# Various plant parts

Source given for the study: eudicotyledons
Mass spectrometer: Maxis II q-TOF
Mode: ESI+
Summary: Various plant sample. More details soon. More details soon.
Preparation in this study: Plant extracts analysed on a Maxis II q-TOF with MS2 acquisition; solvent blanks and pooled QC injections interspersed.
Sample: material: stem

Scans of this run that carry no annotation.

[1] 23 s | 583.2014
Ion m/z	relative abundance (%)
112.041	100
113.043	5
130.050	18
274.092	25
292.103	32
293.105	4

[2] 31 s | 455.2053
Ion m/z	relative abundance (%)
133.087	2
143.106	3
219.177	3
237.184	5
255.194	2
256.197	2
273.204	3
274.210	2
453.206	11
455.204	100

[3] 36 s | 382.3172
Ion m/z	relative abundance (%)
72.082	5
156.138	21
183.149	100
184.152	15

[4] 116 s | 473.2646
Ion m/z	relative abundance (%)
119.084	7
239.170	4
283.178	8
394.194	5
413.268	17
413.366	5
414.264	14
415.214	8
441.206	8
473.265	100

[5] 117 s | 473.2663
Ion m/z	relative abundance (%)
119.084	19
171.065	11
267.889	5
283.184	6
401.836	5
410.920	7
413.264	7
415.207	16
441.210	11
473.264	100

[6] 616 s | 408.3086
Ion m/z	relative abundance (%)
81.020	12
94.025	15
206.152	10
220.165	12
221.173	47
236.161	37
250.176	100
251.178	12
266.170	21
362.299	13

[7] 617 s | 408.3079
Ion m/z	relative abundance (%)
81.020	10
178.122	11
206.152	11
220.165	14
221.172	31
236.161	30
250.177	100
251.179	17
266.172	24
362.299	13

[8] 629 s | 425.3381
Ion m/z	relative abundance (%)
176.108	8
194.118	9
222.112	100
223.114	12
240.121	42
241.129	6
278.175	35
279.176	8
296.184	14
408.309	15

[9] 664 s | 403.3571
Ion m/z	relative abundance (%)
95.086	16
109.101	11
111.081	9
163.147	9
181.158	10
185.153	7
205.194	46
206.199	8
385.344	37
403.353	100

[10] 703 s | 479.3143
Ion m/z	relative abundance (%)
135.114	1
247.131	1
284.241	1
295.081	1
400.886	1
443.366	1
477.292	1
477.330	1
477.400	1
479.313	100

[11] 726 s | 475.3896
Ion m/z	relative abundance (%)
85.067	38
205.194	28
371.328	31
389.340	92
407.341	23
417.337	93
418.341	34
441.370	33
461.391	100
475.386	77

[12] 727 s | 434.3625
Ion m/z	relative abundance (%)
85.067	20
111.079	7
119.084	7
417.335	100
418.338	33
419.339	6
434.362	41

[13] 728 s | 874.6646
Ion m/z	relative abundance (%)
658.577	27
659.576	11
676.584	100
677.590	52
678.594	10
694.592	33
695.601	13
838.637	62
839.639	32
840.649	9

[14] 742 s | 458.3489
Ion m/z	relative abundance (%)
141.054	26
157.049	33
159.064	24
181.049	70
199.059	28
255.121	100
269.173	30
271.187	28
311.184	57
441.323	15

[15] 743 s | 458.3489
Ion m/z	relative abundance (%)
141.054	35
157.050	15
159.066	24
181.049	73
199.061	24
255.121	100
256.126	20
269.173	14
271.191	39
311.183	47

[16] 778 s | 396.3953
Ion m/z	relative abundance (%)
95.088	4
123.117	6
163.151	8
296.294	5
321.314	9
337.269	34
338.274	11
338.339	100
339.342	10

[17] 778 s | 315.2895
Ion m/z	relative abundance (%)
71.088	16
73.031	68
74.032	5
91.040	100
92.048	8
113.134	22
203.160	8
279.238	10

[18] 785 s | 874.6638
Ion m/z	relative abundance (%)
259.206	4
658.576	15
676.587	100
677.589	51
678.600	6
694.601	8
838.639	61
839.645	32
840.642	8

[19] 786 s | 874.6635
Ion m/z	relative abundance (%)
259.207	4
658.578	14
659.578	9
676.586	100
677.589	41
678.591	8
694.595	8
838.637	63
839.643	37
840.652	7

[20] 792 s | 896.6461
Ion m/z	relative abundance (%)
451.378	2
894.609	1
896.642	100

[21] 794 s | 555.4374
Ion m/z	relative abundance (%)
234.112	8
236.128	21
252.120	7
254.138	100
255.141	18
366.263	11

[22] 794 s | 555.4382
Ion m/z	relative abundance (%)
236.127	20
254.138	100
255.141	18
366.262	9

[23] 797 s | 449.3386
Ion m/z	relative abundance (%)
161.136	12
175.146	6
203.181	7
215.179	6
243.208	11
397.382	100
398.386	27
415.389	12
432.414	28
433.415	6

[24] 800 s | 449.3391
Ion m/z	relative abundance (%)
135.119	7
161.130	10
189.163	11
215.176	9
243.206	12
397.381	100
398.385	32
415.391	23
432.421	58
433.424	18

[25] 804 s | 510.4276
Ion m/z	relative abundance (%)
451.359	7
508.545	100

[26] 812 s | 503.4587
Ion m/z	relative abundance (%)
105.073	17
191.174	19
217.195	19
407.340	21
425.376	100
426.371	25
443.398	16
473.318	32
489.407	31
503.457	22

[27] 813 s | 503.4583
Ion m/z	relative abundance (%)
163.153	11
191.177	11
207.172	19
235.203	21
425.377	100
426.376	34
443.386	20
473.310	18
489.411	40
503.458	24

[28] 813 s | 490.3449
Ion m/z	relative abundance (%)
417.255	15
473.317	100
474.319	31

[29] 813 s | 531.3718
Ion m/z	relative abundance (%)
81.070	4
88.077	100
295.161	4
417.260	6
469.387	8
473.318	22
474.315	6
531.370	75

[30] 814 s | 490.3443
Ion m/z	relative abundance (%)
417.254	15
418.262	5
473.317	100
474.321	32
475.328	4
475.397	5

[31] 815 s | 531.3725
Ion m/z	relative abundance (%)
81.081	6
88.076	93
105.047	7
417.247	19
418.262	6
465.380	6
469.389	7
473.316	37
474.310	9
531.370	100

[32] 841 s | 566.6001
Ion m/z	relative abundance (%)
88.076	14
89.058	6
152.007	5
248.126	10
266.136	47
267.135	8
276.122	9
508.543	100
509.545	17
551.447	4

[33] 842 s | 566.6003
Ion m/z	relative abundance (%)
88.076	14
168.041	7
248.128	15
266.137	65
267.135	8
465.324	7
508.542	100
509.544	14
547.445	7
564.405	10

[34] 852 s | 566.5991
Ion m/z	relative abundance (%)
80.952	5
89.061	4
309.327	8
508.544	100
508.615	14
509.539	23
549.456	5
550.483	5
551.453	5
564.369	6

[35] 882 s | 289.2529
Ion m/z	relative abundance (%)
95.086	30
109.102	36
135.116	32
149.132	53
161.132	27
163.148	28
175.147	29
231.209	27
271.241	81
289.249	100

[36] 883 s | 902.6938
Ion m/z	relative abundance (%)
686.608	18
687.606	6
704.618	100
705.618	46
706.620	8
722.626	6
866.670	64
867.671	31
868.678	9

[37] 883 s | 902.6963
Ion m/z	relative abundance (%)
686.603	16
687.612	7
704.618	100
704.705	4
705.620	45
706.623	10
722.626	8
866.671	70
867.672	38
868.675	8

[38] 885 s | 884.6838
Ion m/z	relative abundance (%)
704.617	5
722.628	100
723.631	51
724.635	12
884.680	10

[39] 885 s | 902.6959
Ion m/z	relative abundance (%)
686.608	13
687.604	6
704.618	100
705.621	49
706.621	11
722.625	8
723.634	4
866.670	69
867.671	35
868.672	8

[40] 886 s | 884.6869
Ion m/z	relative abundance (%)
704.615	5
722.629	100
723.631	50
724.634	10
884.682	11

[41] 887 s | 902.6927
Ion m/z	relative abundance (%)
686.607	15
687.603	10
704.617	100
705.620	47
706.624	9
722.632	8
723.627	6
866.668	67
867.678	31
868.661	4

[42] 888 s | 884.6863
Ion m/z	relative abundance (%)
704.618	6
722.629	100
723.632	47
724.633	10
884.679	10

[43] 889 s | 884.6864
Ion m/z	relative abundance (%)
704.616	5
722.629	100
723.632	48
724.636	10
884.678	10

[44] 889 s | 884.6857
Ion m/z	relative abundance (%)
704.618	6
722.629	100
723.632	49
724.632	10
884.680	11

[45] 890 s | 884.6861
Ion m/z	relative abundance (%)
704.617	5
722.628	100
723.633	47
724.635	9
884.681	11

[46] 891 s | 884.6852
Ion m/z	relative abundance (%)
704.615	5
722.629	100
723.632	49
724.633	10
884.681	11

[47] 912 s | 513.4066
Ion m/z	relative abundance (%)
422.316	64
423.317	20
454.342	100
455.347	30
456.356	6

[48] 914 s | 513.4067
Ion m/z	relative abundance (%)
255.124	5
422.315	70
423.321	27
424.322	7
454.342	100
455.345	39
456.348	7

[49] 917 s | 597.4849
Ion m/z	relative abundance (%)
192.137	8
225.076	28
262.105	16
264.121	100
265.125	17
281.137	9
282.133	36
338.193	40
339.201	8
411.271	10

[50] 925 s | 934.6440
Ion m/z	relative abundance (%)
259.168	16
471.236	22
527.300	48
637.299	32
693.364	56
694.367	22
749.426	88
750.429	41
805.488	28
934.640	100

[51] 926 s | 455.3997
Ion m/z	relative abundance (%)
95.088	7
109.068	6
109.102	7
137.131	5
203.184	6
397.346	100
398.350	13
401.384	7
419.387	34
437.424	6

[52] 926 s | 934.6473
Ion m/z	relative abundance (%)
471.238	16
527.301	34
637.301	28
693.364	49
694.367	20
731.416	13
749.428	92
750.430	33
805.489	22
934.645	100

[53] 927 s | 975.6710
Ion m/z	relative abundance (%)
205.122	1
219.177	1
259.164	1
261.186	1
438.496	1
527.302	1
719.366	1
775.439	1
975.665	100

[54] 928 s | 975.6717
Ion m/z	relative abundance (%)
205.119	1
459.177	1
719.357	1
775.426	1
975.667	100

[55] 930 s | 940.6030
Ion m/z	relative abundance (%)
529.301	3
640.319	3
695.371	5
696.363	5
696.374	5
752.425	6
753.437	4
937.652	8
938.648	5
940.597	100

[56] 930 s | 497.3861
Ion m/z	relative abundance (%)
109.063	10
123.119	8
149.129	9
181.049	100
199.059	95
255.122	68
256.123	12
285.251	10
495.337	16
497.383	25

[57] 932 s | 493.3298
Ion m/z	relative abundance (%)
215.111	3
233.116	1
421.233	2
435.357	2
457.400	2
475.299	2
475.400	16
476.400	7
477.398	2
493.329	100

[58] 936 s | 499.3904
Ion m/z	relative abundance (%)
95.088	15
167.040	15
181.048	28
199.059	33
255.130	22
399.320	28
463.448	21
485.406	15
497.384	55
499.384	100

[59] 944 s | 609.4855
Ion m/z	relative abundance (%)
121.065	4
174.128	6
202.120	4
204.137	30
276.122	100
277.127	15
294.132	45
295.132	6
350.194	50
351.197	10

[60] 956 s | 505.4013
Ion m/z	relative abundance (%)
189.089	9
227.108	13
301.210	22
329.245	9
357.245	10
375.245	12
487.373	27
488.372	11
489.412	100
490.414	36

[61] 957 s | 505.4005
Ion m/z	relative abundance (%)
245.114	16
301.216	11
311.235	15
329.243	16
357.244	12
487.368	22
488.367	11
489.414	100
490.412	33
503.428	10

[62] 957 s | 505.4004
Ion m/z	relative abundance (%)
143.098	9
190.094	12
227.107	9
301.214	30
311.236	17
329.248	25
471.408	10
487.378	26
489.410	100
490.415	42

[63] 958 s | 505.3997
Ion m/z	relative abundance (%)
143.090	14
245.120	12
301.217	25
311.231	16
329.245	12
357.236	13
427.386	13
487.368	26
489.410	100
490.414	31

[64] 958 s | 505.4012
Ion m/z	relative abundance (%)
189.089	18
217.123	12
245.113	13
301.213	36
311.231	17
329.253	27
357.245	16
487.375	21
489.413	100
490.413	28

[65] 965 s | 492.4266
Ion m/z	relative abundance (%)
457.388	6
475.398	100
476.400	40
477.401	13

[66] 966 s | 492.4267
Ion m/z	relative abundance (%)
457.388	8
474.411	4
475.398	100
476.401	38
477.399	12

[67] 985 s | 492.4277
Ion m/z	relative abundance (%)
177.053	5
239.114	5
457.388	5
475.398	100
476.401	41
477.400	11

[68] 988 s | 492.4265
Ion m/z	relative abundance (%)
171.013	5
457.393	6
473.440	5
475.398	100
476.400	43
477.400	15

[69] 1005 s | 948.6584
Ion m/z	relative abundance (%)
485.252	37
541.314	60
542.317	18
595.255	18
597.376	19
651.317	31
707.380	40
763.438	42
764.445	20
948.651	100

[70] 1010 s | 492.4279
Ion m/z	relative abundance (%)
451.388	17
452.393	5
457.386	6
475.397	100
476.399	34
477.395	14

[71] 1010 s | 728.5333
Ion m/z	relative abundance (%)
239.090	57
257.101	19
279.086	57
297.096	68
336.143	21
353.158	100
354.162	22
409.220	48
465.284	31
539.353	29

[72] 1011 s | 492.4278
Ion m/z	relative abundance (%)
205.197	4
430.410	4
451.389	29
452.394	6
457.391	8
475.398	100
475.462	5
476.400	44
477.402	12

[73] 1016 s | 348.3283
Ion m/z	relative abundance (%)
139.146	14
239.236	84
240.241	23
290.157	22
291.155	12
291.166	20
291.174	12
313.268	100
314.266	15
331.279	26

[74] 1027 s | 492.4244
Ion m/z	relative abundance (%)
451.388	100
452.391	34
453.396	4
475.396	67
476.399	27
477.395	8

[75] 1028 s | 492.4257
Ion m/z	relative abundance (%)
451.388	95
452.391	33
453.397	4
457.386	8
475.396	100
475.459	4
476.399	39
477.397	13

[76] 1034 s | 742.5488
Ion m/z	relative abundance (%)
251.089	31
269.101	100
270.103	15
308.148	21
309.149	9
311.109	9
326.157	6
381.225	21
382.229	5
553.370	8

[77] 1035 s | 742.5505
Ion m/z	relative abundance (%)
251.090	41
252.094	6
269.101	100
270.104	15
308.147	17
309.150	9
311.110	14
381.225	24
493.348	7
553.370	10

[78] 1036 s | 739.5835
Ion m/z	relative abundance (%)
251.090	39
269.101	72
308.147	100
309.150	19
311.110	14
326.159	35
381.226	19
409.380	10
438.283	31
550.409	20

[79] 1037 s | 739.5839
Ion m/z	relative abundance (%)
251.090	35
269.100	64
306.131	11
308.147	100
309.151	16
311.110	12
326.158	33
381.224	15
438.282	32
550.408	17

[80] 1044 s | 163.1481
Ion m/z	relative abundance (%)
81.071	7
93.067	4
95.088	6
101.056	3
104.045	3
107.084	15
121.099	8
121.122	4
122.071	3
163.146	100

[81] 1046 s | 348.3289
Ion m/z	relative abundance (%)
81.072	16
95.089	13
123.115	11
149.132	10
230.132	10
239.237	43
240.243	11
313.277	100
314.277	45
331.289	15

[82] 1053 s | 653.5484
Ion m/z	relative abundance (%)
192.138	7
225.076	26
243.086	5
264.123	100
265.127	16
282.134	61
283.136	11
337.200	6
394.260	13
467.339	5

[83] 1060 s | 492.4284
Ion m/z	relative abundance (%)
457.388	6
475.400	100
476.403	40
477.401	12

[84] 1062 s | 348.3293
Ion m/z	relative abundance (%)
95.086	11
137.129	10
230.141	10
239.235	55
240.242	17
290.155	13
313.272	100
314.278	27
329.282	8
331.285	22

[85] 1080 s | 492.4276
Ion m/z	relative abundance (%)
457.389	7
475.400	100
476.402	41
477.401	13

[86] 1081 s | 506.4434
Ion m/z	relative abundance (%)
471.401	5
489.415	100
490.416	39
491.412	11

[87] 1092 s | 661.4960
Ion m/z	relative abundance (%)
88.076	27
137.009	16
153.004	25
171.015	35
391.297	24
517.457	18
643.589	100
644.592	65
645.593	13
646.582	11

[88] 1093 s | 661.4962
Ion m/z	relative abundance (%)
88.077	14
171.012	14
391.309	11
517.460	11
530.382	7
643.583	100
644.585	53
645.579	19
646.599	8
659.568	5

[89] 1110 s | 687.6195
Ion m/z	relative abundance (%)
239.055	38
240.059	16
241.070	100
242.072	14
257.064	17
297.133	57
313.126	15
315.142	64
426.255	12
427.269	28

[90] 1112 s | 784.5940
Ion m/z	relative abundance (%)
235.096	10
279.085	62
297.096	59
298.098	12
336.142	19
353.159	100
354.161	19
409.220	15
465.281	17
595.418	28

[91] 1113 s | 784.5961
Ion m/z	relative abundance (%)
279.085	50
297.096	67
298.099	10
336.143	15
353.158	100
354.163	19
409.221	11
465.284	11
595.419	25
596.425	8

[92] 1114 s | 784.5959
Ion m/z	relative abundance (%)
279.085	43
297.096	75
298.099	10
336.144	14
353.158	100
354.162	22
409.221	17
465.281	12
595.418	28
596.424	10

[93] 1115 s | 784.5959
Ion m/z	relative abundance (%)
279.086	41
297.096	96
298.099	15
336.142	18
353.159	100
354.161	21
409.222	20
465.285	14
595.418	32
596.421	11

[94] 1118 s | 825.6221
Ion m/z	relative abundance (%)
307.082	39
325.090	100
437.216	13
567.350	9
646.615	11
664.620	60
665.623	23
679.469	10
823.658	14
825.622	48

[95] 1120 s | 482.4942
Ion m/z	relative abundance (%)
83.088	5
449.468	41
450.470	8
465.465	100
465.520	4
466.468	37
467.448	8
467.464	8

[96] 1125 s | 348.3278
Ion m/z	relative abundance (%)
83.054	15
93.069	15
97.101	28
165.162	16
230.143	37
290.157	37
313.270	100
314.271	40
331.278	17
331.309	23

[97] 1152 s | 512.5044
Ion m/z	relative abundance (%)
111.118	48
112.121	7
129.127	100
130.129	12
349.342	13
350.353	6
367.356	31
368.356	7
452.480	22
453.487	5

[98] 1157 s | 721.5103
Ion m/z	relative abundance (%)
88.077	1
121.101	1
137.134	1
409.380	5
410.385	1
607.388	3
608.387	1
663.452	17
664.450	3
721.506	100

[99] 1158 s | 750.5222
Ion m/z	relative abundance (%)
88.077	100
89.079	5
607.390	4
663.453	31
664.456	14
750.521	39

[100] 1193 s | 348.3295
Ion m/z	relative abundance (%)
109.103	26
223.113	18
230.143	49
239.239	100
240.100	25
290.159	21
313.273	37
314.273	21
329.273	18
331.331	20

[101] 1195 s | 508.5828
Ion m/z	relative abundance (%)
109.101	1
471.410	1
475.405	1
489.413	20
490.415	10
491.421	5
492.414	1
493.494	4
494.505	1
508.582	100

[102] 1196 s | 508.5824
Ion m/z	relative abundance (%)
109.101	1
237.127	1
471.404	1
475.412	1
489.415	15
490.417	9
491.412	3
493.497	5
494.494	1
508.581	100

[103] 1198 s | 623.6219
Ion m/z	relative abundance (%)
88.077	100
89.079	5
299.302	9
409.377	5
565.565	33
566.572	11
